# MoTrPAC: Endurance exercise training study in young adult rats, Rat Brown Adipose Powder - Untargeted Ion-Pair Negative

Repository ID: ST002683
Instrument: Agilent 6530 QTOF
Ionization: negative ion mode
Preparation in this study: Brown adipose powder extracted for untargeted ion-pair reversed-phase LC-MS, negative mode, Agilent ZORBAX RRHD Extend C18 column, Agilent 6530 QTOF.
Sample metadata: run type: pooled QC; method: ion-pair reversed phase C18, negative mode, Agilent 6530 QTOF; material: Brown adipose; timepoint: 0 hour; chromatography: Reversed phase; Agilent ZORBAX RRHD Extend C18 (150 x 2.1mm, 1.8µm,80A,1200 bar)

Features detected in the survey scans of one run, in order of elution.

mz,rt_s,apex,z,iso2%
866.088,567,2.0e3,-,-
706.091,568,8.6e3,1,19
316.034,568,6.0e3,-,-
503.058,568,5.6e3,-,-
728.073,568,5.5e3,1,-
548.086,568,5.3e3,1,-
752.074,568,4.7e3,1,-
773.075,568,4.0e3,-,-
1093.133,568,3.4e3,1,-
421.023,568,3.2e3,-,-
124.008,568,3.1e3,-,-
692.077,568,3.0e3,-,-
453.075,568,2.6e3,-,-
1117.129,568,2.5e3,1,-
246.006,568,2.1e3,-,-
782.144,569,8.9e3,1,10
408.015,569,8.3e3,-,-
174.041,569,5.0e3,-,-
393.037,569,2.8e3,-,-
795.057,569,2.2e3,-,-
736.100,570,2.9e3,-,-
528.081,570,2.1e3,-,-
333.008,570,2.1e3,-,-
434.038,571,3.1e3,-,-
370.038,572,4.6e3,1,-
254.991,572,3.9e3,-,-
324.051,572,3.6e3,-,-
510.992,572,2.8e3,-,-
957.164,573,3.9e3,1,31
673.052,573,2.7e3,1,-
489.035,573,2.5e3,-,-
468.094,574,9.7e3,1,10
467.092,574,9.1e3,-,-
746.086,574,8.0e3,1,-
504.997,574,3.4e3,-,-
686.121,574,2.7e3,1,-
693.107,574,2.1e3,-,-
600.086,575,7.6e3,1,-
728.134,575,7.1e3,1,-
275.001,575,3.6e3,-,-
217.003,575,2.7e3,-,-
283.025,575,2.6e3,-,-
286.034,575,2.3e3,-,-
356.024,575,2.3e3,-,-
141.017,575,2.3e3,-,-
146.966,576,1.0e4,-,-
632.102,576,3.9e3,-,-
666.141,577,6.3e3,1,-
402.011,577,4.6e3,-,-
749.189,577,3.0e3,1,-
766.060,577,2.7e3,-,-
418.037,577,2.6e3,-,-
314.020,577,2.6e3,-,-
396.054,578,9.6e3,1,15
453.004,578,7.4e3,-,-
324.978,578,6.9e3,-,-
432.147,578,5.5e3,-,-
607.000,578,2.7e3,-,-
306.076,578,2.6e3,-,-
536.211,578,2.5e3,-,-
253.014,578,2.3e3,-,-
736.147,578,2.1e3,-,-
700.058,578,2.1e3,-,-
862.069,579,8.5e3,1,18
889.079,579,6.1e3,-,-
884.051,579,5.1e3,-,-
1144.145,579,4.6e3,1,-
897.163,579,4.4e3,-,-
1166.126,579,4.3e3,-,-
911.061,579,4.3e3,1,-
870.128,579,4.1e3,1,-
718.089,580,1.0e4,1,-
643.041,580,8.3e3,1,-
580.046,580,7.0e3,1,-
1051.946,580,5.6e3,-,-
382.100,580,3.4e3,-,-
814.183,580,2.6e3,1,-
1117.134,580,2.5e3,1,-
590.091,581,4.3e3,1,-
1023.073,581,3.5e3,1,-
1050.079,581,2.4e3,-,-
815.101,581,2.4e3,1,-
526.995,582,6.5e3,1,-
1001.090,582,6.4e3,1,-
687.051,582,3.6e3,1,27
720.106,582,3.6e3,1,-
1161.111,582,3.2e3,1,-
574.059,582,3.2e3,1,-
548.977,582,3.0e3,-,-
724.078,582,2.4e3,1,-
326.194,582,2.2e3,-,-
682.127,583,6.3e3,1,-
322.001,583,6.2e3,-,-
463.999,583,5.3e3,-,-
907.026,583,5.0e3,1,-
166.976,583,4.6e3,-,-
908.125,583,4.3e3,1,-
902.106,583,3.6e3,1,-
868.002,583,3.3e3,-,-
700.079,583,2.9e3,-,-
424.978,583,2.9e3,-,-
1121.118,583,2.1e3,1,-
962.069,583,2.1e3,-,-
846.020,584,6.9e3,-,-
487.973,584,4.8e3,-,-
628.010,584,3.8e3,-,-
807.000,584,3.5e3,-,-
509.955,584,2.9e3,-,-
380.022,584,2.5e3,-,-
352.970,584,2.4e3,-,-
627.087,584,2.1e3,-,-
184.987,585,7.2e3,-,-
411.996,585,5.7e3,-,-
659.113,585,5.5e3,1,-
59.015,585,5.1e3,-,-
660.999,585,4.8e3,-,-
470.002,585,4.7e3,-,-
621.977,585,4.1e3,-,-
370.980,585,3.4e3,-,-
588.988,585,3.1e3,-,-
306.051,585,2.7e3,-,-
96.970,585,2.5e3,-,-
217.975,585,2.4e3,-,-
782.013,585,2.3e3,-,-
78.960,585,2.1e3,-,-
119.036,585,2.1e3,-,-
587.171,586,7.9e3,-,-
535.989,586,4.4e3,-,-
857.998,586,4.3e3,-,-
633.954,586,4.2e3,-,-
416.975,586,2.7e3,-,-
369.277,586,2.5e3,-,-
503.052,586,2.4e3,-,-
827.046,586,2.4e3,-,-
543.057,586,2.3e3,-,-
126.005,586,2.3e3,-,-
1082.059,586,2.2e3,-,-
620.021,587,1.1e4,1,-
197.992,587,6.1e3,-,-
79.958,587,5.7e3,-,-
961.049,587,5.1e3,-,-
351.975,587,4.1e3,-,-
928.062,587,4.0e3,-,-
1158.045,587,3.2e3,-,-
764.051,587,3.0e3,-,-
808.138,587,2.7e3,1,-
1185.093,587,2.5e3,-,-
1037.035,588,9.3e3,1,18
315.943,588,8.0e3,-,-
293.960,588,5.9e3,-,-
1156.986,588,4.5e3,-,-
1059.015,588,4.3e3,-,-
862.019,588,4.0e3,1,-
500.963,588,2.3e3,-,-
959.985,589,9.9e3,1,23
1057.952,589,8.9e3,-,-
539.985,589,4.2e3,-,-
216.910,590,4.6e3,-,-
670.047,590,4.5e3,-,-
336.859,590,4.1e3,-,-
1017.963,590,3.2e3,-,-
1177.903,590,2.9e3,-,-
456.809,590,2.6e3,-,-
434.827,590,2.3e3,-,-
1009.991,590,2.3e3,-,-
709.113,590,2.2e3,-,-
88.989,591,2.1e3,-,-
341.049,592,3.7e3,-,-
458.938,592,3.6e3,-,-
556.905,592,2.6e3,-,-
664.118,593,1.1e4,1,7
194.928,593,7.9e3,-,-
436.956,593,7.4e3,-,-
461.047,593,3.3e3,1,-
643.940,593,3.1e3,-,-
798.937,593,3.0e3,-,-
261.019,593,2.6e3,-,-
545.972,594,1.0e4,1,-
972.999,594,9.6e3,1,-
700.033,594,7.0e3,1,-
951.018,594,6.2e3,-,-
345.009,594,5.7e3,-,-
885.967,594,5.4e3,-,-
678.986,594,5.0e3,1,-
1127.995,594,4.7e3,-,-
360.971,594,4.4e3,-,-
540.053,594,3.5e3,-,-
1169.096,594,3.3e3,1,-
994.983,594,3.2e3,1,-
1106.013,594,2.5e3,-,-
394.003,594,2.5e3,-,-
700.966,594,2.5e3,-,-
623.021,594,2.4e3,-,-
370.969,594,2.2e3,-,-
787.113,594,2.2e3,-,-
863.985,594,2.0e3,-,-
772.038,595,9.1e3,-,-
1105.123,595,4.7e3,1,-
538.001,595,3.9e3,1,-
440.041,595,3.6e3,-,-
717.025,595,3.5e3,-,-
809.983,595,2.8e3,-,-
736.008,595,2.1e3,-,-
535.054,596,5.3e3,-,-
777.082,596,5.2e3,1,-
891.006,596,5.0e3,1,13
905.962,596,4.9e3,1,43
869.059,596,4.4e3,-,-
1021.090,596,4.0e3,1,-
867.070,596,3.8e3,-,-
468.033,596,3.8e3,-,-
796.030,596,3.7e3,1,-
525.947,596,3.3e3,-,-
612.014,596,2.8e3,-,-
369.000,596,2.2e3,-,-
886.099,597,8.8e3,1,-
530.007,597,3.4e3,-,-
890.052,597,3.1e3,-,-
526.965,597,2.9e3,-,-
980.931,597,2.8e3,1,-
532.981,598,7.9e3,1,-
901.816,598,5.1e3,1,-
689.008,598,3.6e3,-,-
918.998,598,3.4e3,1,-
522.065,598,3.2e3,-,-
553.901,598,3.1e3,-,-
859.079,598,2.6e3,1,-
541.074,598,2.6e3,-,-
551.903,598,2.6e3,-,-
773.084,598,2.3e3,1,-
978.934,598,2.1e3,1,-
813.075,599,1.1e4,-,-
353.005,599,9.5e3,-,-
802.018,599,3.9e3,1,-
983.174,599,2.8e3,1,-
1092.098,599,2.3e3,1,-
835.058,599,2.1e3,1,-
814.079,600,1.0e4,1,14
665.069,600,5.7e3,1,18
673.968,600,2.7e3,-,-
670.962,600,2.6e3,1,-
640.032,601,1.1e4,1,-
405.072,601,4.5e3,-,-
470.103,601,3.9e3,-,-
662.014,601,3.5e3,1,-
213.002,601,2.2e3,-,-
405.028,602,7.2e3,-,-
459.121,602,4.8e3,-,-
275.997,602,4.3e3,-,-
435.958,602,3.2e3,-,-
603.966,603,3.0e3,-,-
805.146,603,2.7e3,1,-
1089.186,604,6.4e3,1,27
1111.168,604,3.3e3,1,27
706.121,604,2.4e3,1,-
840.100,605,4.5e3,1,21
824.208,605,2.5e3,-,-
831.139,605,2.1e3,1,-
916.212,606,3.4e3,1,25
493.106,607,4.2e3,1,-
807.152,607,2.1e3,-,-
346.056,608,3.8e3,-,-
782.063,609,1.1e4,1,22
804.045,609,2.9e3,1,-
942.247,612,1.0e4,1,18
455.098,612,9.2e3,1,-
338.989,612,9.1e3,-,-
644.147,612,5.7e3,1,18
360.971,612,2.7e3,-,-
964.229,612,2.4e3,-,-
1086.102,612,2.2e3,1,-
336.033,612,2.2e3,-,-
799.020,613,3.7e3,1,13
790.073,613,3.2e3,-,-
467.182,613,2.5e3,-,-
124.984,614,4.9e3,-,-
473.031,615,8.1e3,1,-
326.193,615,2.8e3,-,-
495.013,615,2.2e3,-,-
772.158,616,3.8e3,1,31
617.960,616,3.3e3,-,-
875.037,616,3.1e3,1,-
798.172,616,2.4e3,-,-
448.004,617,1.0e4,1,-
853.057,617,6.9e3,1,-
532.982,617,5.8e3,-,-
437.046,617,3.0e3,-,-
897.016,617,2.2e3,-,-
604.100,618,7.6e3,1,-
422.088,618,5.5e3,-,-
1009.147,618,4.7e3,1,-
1031.130,618,3.6e3,1,-
825.094,619,3.7e3,1,-
626.082,619,2.2e3,-,-
729.171,620,5.5e3,1,26
520.999,620,2.5e3,-,-
778.081,621,7.7e3,1,23
525.096,621,2.4e3,-,-
699.160,621,2.1e3,-,-
564.040,622,6.8e3,1,13
669.150,622,3.7e3,1,25
698.099,622,2.6e3,1,-
654.149,622,2.2e3,-,-
141.017,622,2.1e3,-,-
507.121,622,2.1e3,-,-
345.134,623,8.0e3,1,-
721.094,623,6.7e3,-,-
722.098,623,6.4e3,-,-
723.105,623,5.3e3,1,38
875.144,623,3.8e3,1,22
947.153,623,3.0e3,1,-
316.921,623,2.0e3,-,-
711.107,624,4.7e3,1,43
661.121,624,4.5e3,1,-
289.068,624,2.1e3,-,-
325.065,625,6.1e3,1,-
388.061,625,3.7e3,-,-
801.108,625,2.9e3,1,-
776.154,625,2.7e3,1,-
403.007,625,2.3e3,-,-
653.155,626,1.1e4,1,22
521.984,626,9.2e3,-,-
285.073,626,8.8e3,1,-
788.097,626,6.0e3,1,-
885.118,626,4.1e3,1,-
790.169,626,3.0e3,1,38
410.043,626,2.5e3,-,-
792.111,627,3.3e3,1,-
540.054,628,3.3e3,-,-
710.097,629,6.4e3,1,-
601.078,629,3.3e3,2,-
709.094,630,7.0e3,-,-
1009.109,630,4.0e3,1,22
1111.117,631,4.1e3,1,-
1031.167,631,4.1e3,1,-
731.078,631,2.9e3,-,-
481.978,631,2.6e3,-,-
325.036,631,2.5e3,-,-
1031.090,631,2.0e3,-,-
462.067,632,9.3e3,1,-
928.144,632,5.6e3,1,25
484.049,632,4.1e3,-,-
922.132,632,3.3e3,1,-
853.089,632,2.7e3,-,-
1053.149,632,2.1e3,1,-
658.085,632,2.0e3,-,-
212.003,632,2.0e3,-,-
427.137,633,1.0e4,1,-
515.088,633,5.3e3,-,-
861.117,633,2.7e3,1,-
600.068,633,2.4e3,-,-
811.134,633,2.3e3,-,-
804.039,634,9.4e3,-,-
803.111,634,8.2e3,-,-
713.258,634,7.0e3,1,-
528.054,634,6.9e3,-,-
826.021,634,5.1e3,1,-
825.094,634,4.0e3,-,-
732.078,634,3.0e3,-,-
509.140,634,2.9e3,-,-
800.083,634,2.6e3,-,-
874.109,634,2.5e3,-,-
876.114,634,2.1e3,1,-
904.117,634,2.1e3,-,-
512.113,634,2.0e3,1,-
854.125,635,3.0e3,1,-
543.022,635,2.3e3,-,-
806.040,635,2.3e3,-,-
1183.132,635,2.0e3,1,-
443.125,636,1.0e4,-,-
610.112,636,8.1e3,-,-
798.066,636,2.6e3,-,-
410.145,637,8.6e3,1,-
556.058,637,3.4e3,-,-
903.113,637,3.2e3,-,-
357.007,637,2.5e3,-,-
841.092,638,3.6e3,-,-
901.089,638,2.1e3,-,-
653.112,639,8.2e3,1,12
864.091,639,5.7e3,1,-
622.990,639,4.4e3,1,-
782.130,639,3.5e3,1,-
685.986,639,3.4e3,-,-
1086.024,639,2.7e3,1,-
657.097,639,2.7e3,-,-
707.968,639,2.7e3,-,-
675.095,639,2.5e3,1,-
634.930,639,2.1e3,-,-
1129.988,639,2.1e3,-,-
681.065,639,2.1e3,-,-
836.121,640,8.5e3,1,24
707.075,640,6.5e3,1,-
826.078,640,5.2e3,-,-
712.067,640,4.0e3,-,-
822.107,640,3.6e3,-,-
858.104,640,3.6e3,1,29
1108.008,640,2.8e3,1,-
729.058,640,2.2e3,-,-
933.984,641,9.3e3,1,19
709.060,641,9.2e3,1,-
